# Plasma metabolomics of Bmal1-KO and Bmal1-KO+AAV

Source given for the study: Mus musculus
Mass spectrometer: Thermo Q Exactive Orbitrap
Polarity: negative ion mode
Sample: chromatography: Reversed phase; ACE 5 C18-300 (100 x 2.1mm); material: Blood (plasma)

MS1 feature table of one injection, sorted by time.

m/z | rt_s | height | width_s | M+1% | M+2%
239.077 | 69 | 1.9e5 | 3 | - | -
337.024 | 69 | 1.5e5 | 2 | - | -
308.991 | 69 | 1.5e5 | 3 | - | -
195.811 | 69 | 1.7e5 | 3 | - | -
433.015 | 69 | 1.2e5 | 6 | - | -
513.031 | 69 | 8.9e4 | 2 | - | -
447.086 | 69 | 6.4e5 | 2 | 19 | 3
469.068 | 69 | 4.8e5 | 3 | 17 | -
491.050 | 69 | 2.2e5 | 2 | 10 | -
197.807 | 69 | 2.1e5 | 3 | - | -
485.042 | 69 | 1.3e5 | 2 | - | -
291.601 | 69 | 1.0e5 | 1 | - | -
289.018 | 69 | 2.9e5 | 2 | 7 | -
275.021 | 69 | 2.4e5 | 3 | - | -
214.952 | 69 | 1.3e5 | 2 | - | -
187.109 | 69 | 1.2e5 | 3 | - | -
199.805 | 69 | 1.0e5 | 2 | - | -
222.984 | 70 | 1.8e5 | 3 | - | -
270.913 | 70 | 1.2e5 | 3 | - | -
212.954 | 70 | 4.1e5 | 3 | - | -
192.969 | 70 | 3.2e5 | 3 | - | -
201.001 | 70 | 2.2e5 | 3 | - | -
386.032 | 70 | 2.3e5 | 4 | - | -
204.004 | 71 | 2.2e5 | 3 | - | -
206.001 | 71 | 9.3e4 | 2 | - | -
214.033 | 71 | 8.8e4 | 3 | - | -
152.995 | 71 | 2.0e5 | 3 | - | -
264.965 | 71 | 1.1e5 | 3 | - | -
240.001 | 71 | 1.1e5 | 4 | - | -
71.013 | 71 | 7.2e5 | 5 | - | -
104.953 | 71 | 6.5e5 | 10 | - | -
96.922 | 71 | 3.9e5 | 1 | - | -
108.902 | 71 | 3.3e5 | 2 | - | -
110.899 | 71 | 2.4e5 | 2 | - | -
414.988 | 71 | 1.7e5 | 8 | - | -
218.874 | 71 | 1.2e5 | 1 | - | -
160.915 | 71 | 1.2e5 | 5 | - | -
416.142 | 71 | 8.8e4 | 4 | - | -
268.801 | 72 | 7.3e5 | 1 | - | -
150.886 | 72 | 6.2e5 | 1 | - | -
175.024 | 72 | 5.9e5 | 4 | - | -
152.883 | 72 | 5.7e5 | 1 | - | -
270.797 | 72 | 5.3e5 | 1 | - | -
266.804 | 72 | 4.9e5 | 1 | - | -
296.134 | 72 | 4.6e5 | 1 | - | -
145.061 | 72 | 3.0e5 | 7 | - | -
208.845 | 72 | 3.0e5 | 1 | - | -
210.842 | 72 | 2.9e5 | 1 | - | -
212.839 | 72 | 1.9e5 | 1 | - | -
154.880 | 72 | 1.8e5 | 1 | - | -
154.919 | 72 | 1.7e5 | 6 | - | -
180.059 | 72 | 1.7e5 | 12 | - | -
278.830 | 72 | 1.3e5 | 1 | - | -
118.931 | 72 | 1.0e5 | 10 | - | -
220.871 | 72 | 9.3e4 | 1 | - | -
118.051 | 72 | 9.2e4 | 4 | - | -
126.020 | 72 | 7.1e5 | 6 | 6 | -
172.073 | 72 | 5.0e5 | 3 | - | -
72.992 | 72 | 1.7e5 | 7 | - | -
373.002 | 72 | 1.7e5 | 9 | - | -
154.062 | 72 | 1.2e5 | 3 | - | -
114.019 | 72 | 2.1e5 | 3 | - | -
74.024 | 72 | 1.4e5 | 2 | - | -
124.991 | 72 | 7.3e5 | 2 | - | -
199.037 | 72 | 4.0e5 | 3 | 8 | 32
452.118 | 72 | 3.1e5 | 3 | 19 | 34
247.093 | 72 | 2.3e5 | 4 | 7 | -
226.996 | 72 | 1.9e5 | 3 | - | -
259.092 | 72 | 1.4e5 | 2 | - | -
174.030 | 72 | 3.6e5 | 4 | - | -
252.046 | 72 | 2.3e5 | 4 | - | -
176.027 | 72 | 1.2e5 | 3 | - | -
326.046 | 72 | 9.1e4 | 3 | - | -
200.965 | 73 | 4.0e5 | 11 | - | -
222.008 | 73 | 2.9e5 | 3 | - | -
98.007 | 73 | 3.5e5 | 3 | - | -
204.984 | 73 | 3.2e5 | 3 | - | -
520.171 | 73 | 2.7e5 | 3 | 26 | -
110.970 | 73 | 2.7e5 | 8 | - | -
131.035 | 73 | 2.4e5 | 6 | - | -
214.065 | 73 | 2.3e5 | 3 | - | -
173.009 | 73 | 2.2e5 | 3 | - | -
127.014 | 73 | 2.0e5 | 3 | - | -
209.000 | 73 | 1.4e5 | 3 | - | -
194.997 | 73 | 1.3e5 | 3 | - | -
155.046 | 73 | 1.3e5 | 2 | - | -
354.028 | 73 | 1.1e5 | 3 | - | -
202.036 | 73 | 9.8e4 | 3 | - | -
200.032 | 73 | 9.1e4 | 4 | - | -
286.040 | 73 | 6.7e5 | 3 | 10 | 40
542.153 | 73 | 6.2e5 | 3 | 24 | 7
226.966 | 73 | 4.9e5 | 3 | - | -
157.025 | 73 | 4.8e5 | 3 | 5 | -
197.022 | 73 | 4.0e5 | 3 | 5 | 36
163.025 | 73 | 3.7e5 | 4 | - | -
168.981 | 73 | 2.9e5 | 2 | - | -
564.134 | 73 | 2.5e5 | 3 | 31 | -
261.109 | 73 | 2.3e5 | 3 | - | -
318.075 | 73 | 1.9e5 | 3 | 9 | -
228.963 | 73 | 1.6e5 | 3 | - | -
134.894 | 73 | 1.2e5 | 5 | - | -
115.040 | 73 | 1.2e5 | 13 | - | -
457.169 | 73 | 2.0e5 | 2 | - | -
170.944 | 73 | 1.9e5 | 10 | - | -
206.981 | 73 | 1.3e5 | 2 | - | -
493.146 | 73 | 9.5e4 | 2 | - | -
100.004 | 73 | 9.3e4 | 7 | - | -
296.068 | 73 | 3.9e5 | 3 | 14 | -
236.995 | 73 | 3.5e5 | 3 | 10 | -
220.939 | 73 | 1.9e5 | 6 | - | -
182.976 | 73 | 1.5e5 | 3 | - | -
345.995 | 73 | 1.3e5 | 3 | - | -
275.038 | 74 | 1.8e5 | 2 | - | -
364.055 | 74 | 1.1e5 | 3 | - | -
246.030 | 74 | 1.1e5 | 4 | - | -
248.960 | 74 | 2.4e5 | 3 | - | -
233.027 | 74 | 1.0e5 | 2 | - | -
217.083 | 74 | 1.0e5 | 3 | - | -
226.978 | 74 | 5.3e5 | 2 | 7 | -
277.054 | 74 | 1.5e5 | 2 | - | -
305.098 | 74 | 2.5e5 | 7 | - | -
218.066 | 74 | 2.5e5 | 2 | 14 | -
176.056 | 74 | 1.5e5 | 4 | - | -
348.123 | 74 | 1.1e5 | 2 | - | -
167.011 | 75 | 2.2e5 | 3 | - | -
151.007 | 75 | 2.1e5 | 2 | - | -
353.010 | 75 | 2.2e5 | 6 | - | -
176.993 | 75 | 7.5e5 | 3 | 4 | 33
187.022 | 75 | 4.8e5 | 3 | - | -
177.040 | 75 | 3.2e5 | 6 | 8 | -
236.059 | 75 | 1.6e5 | 3 | 18 | -
164.927 | 75 | 1.2e5 | 8 | - | -
168.963 | 75 | 1.4e5 | 3 | - | -
215.103 | 75 | 1.1e5 | 5 | - | -
150.886 | 76 | 4.3e5 | 1 | - | -
152.883 | 76 | 3.9e5 | 1 | - | -
96.922 | 76 | 3.6e5 | 1 | - | -
180.973 | 76 | 2.6e5 | 6 | - | -
210.842 | 76 | 1.8e5 | 1 | - | -
224.955 | 76 | 1.6e5 | 3 | - | -
159.030 | 76 | 1.3e5 | 4 | - | -
128.959 | 76 | 1.2e5 | 9 | - | -
238.932 | 76 | 1.2e5 | 9 | - | -
208.845 | 76 | 1.2e5 | 1 | - | -
212.839 | 76 | 1.0e5 | 1 | - | -
228.902 | 76 | 9.7e4 | 1 | - | -
299.098 | 76 | 9.5e4 | 3 | - | -
218.874 | 76 | 9.5e4 | 1 | - | -
220.871 | 76 | 9.5e4 | 1 | - | -
147.030 | 76 | 3.4e5 | 5 | 7 | -
202.972 | 76 | 2.2e5 | 4 | - | -
164.947 | 76 | 9.0e4 | 6 | - | -
174.956 | 76 | 2.3e5 | 4 | - | -
178.978 | 76 | 8.8e4 | 3 | - | -
234.983 | 76 | 8.9e4 | 3 | - | -
169.061 | 76 | 1.8e5 | 3 | - | -
333.094 | 76 | 9.1e4 | 2 | - | -
212.968 | 77 | 1.6e5 | 2 | - | -
224.999 | 77 | 1.4e5 | 1 | - | -
91.028 | 77 | 2.2e5 | 1 | - | -
252.018 | 77 | 1.7e5 | 3 | - | -
218.982 | 77 | 1.2e5 | 1 | - | -
172.985 | 77 | 1.2e5 | 1 | - | -
254.981 | 77 | 1.1e5 | 2 | - | -
197.807 | 77 | 9.8e4 | 2 | - | -
203.067 | 77 | 3.4e5 | 2 | 7 | -
162.956 | 77 | 2.3e5 | 2 | - | -
231.048 | 77 | 1.5e5 | 2 | - | -
258.996 | 77 | 3.8e5 | 1 | - | -
208.973 | 77 | 3.3e5 | 13 | - | -
267.023 | 77 | 2.7e5 | 2 | - | -
173.994 | 77 | 1.9e5 | 2 | - | -
147.986 | 77 | 1.6e5 | 2 | - | -
164.954 | 77 | 1.1e5 | 2 | - | -
260.993 | 77 | 1.0e5 | 1 | - | -
173.009 | 77 | 3.3e5 | 9 | - | -
117.019 | 77 | 3.0e5 | 4 | - | -
241.980 | 77 | 1.0e5 | 2 | - | -
326.983 | 77 | 9.9e4 | 2 | - | -
243.967 | 77 | 9.7e4 | 6 | - | -
161.009 | 77 | 8.6e4 | 4 | - | -
174.088 | 78 | 7.3e5 | 3 | - | -
173.056 | 78 | 3.5e5 | 2 | - | -
112.023 | 78 | 1.2e5 | 2 | - | -
235.038 | 78 | 1.2e5 | 1 | - | -
103.040 | 78 | 1.1e5 | 11 | - | -
171.077 | 78 | 1.1e5 | 2 | - | -
199.019 | 78 | 3.1e5 | 2 | - | -
314.053 | 78 | 1.0e5 | 1 | - | -
251.077 | 78 | 5.6e5 | 3 | - | -
74.024 | 78 | 7.0e5 | 4 | - | -
315.116 | 78 | 1.9e5 | 2 | - | -
158.045 | 78 | 1.8e5 | 2 | - | -
258.096 | 79 | 4.1e5 | 3 | - | -
197.006 | 79 | 1.7e5 | 1 | - | -
71.013 | 79 | 5.0e5 | 3 | - | -
131.035 | 79 | 1.5e5 | 1 | - | -
369.004 | 79 | 4.2e5 | 10 | - | -
390.137 | 79 | 2.4e5 | 1 | - | -
96.969 | 79 | 1.8e5 | 1 | - | -
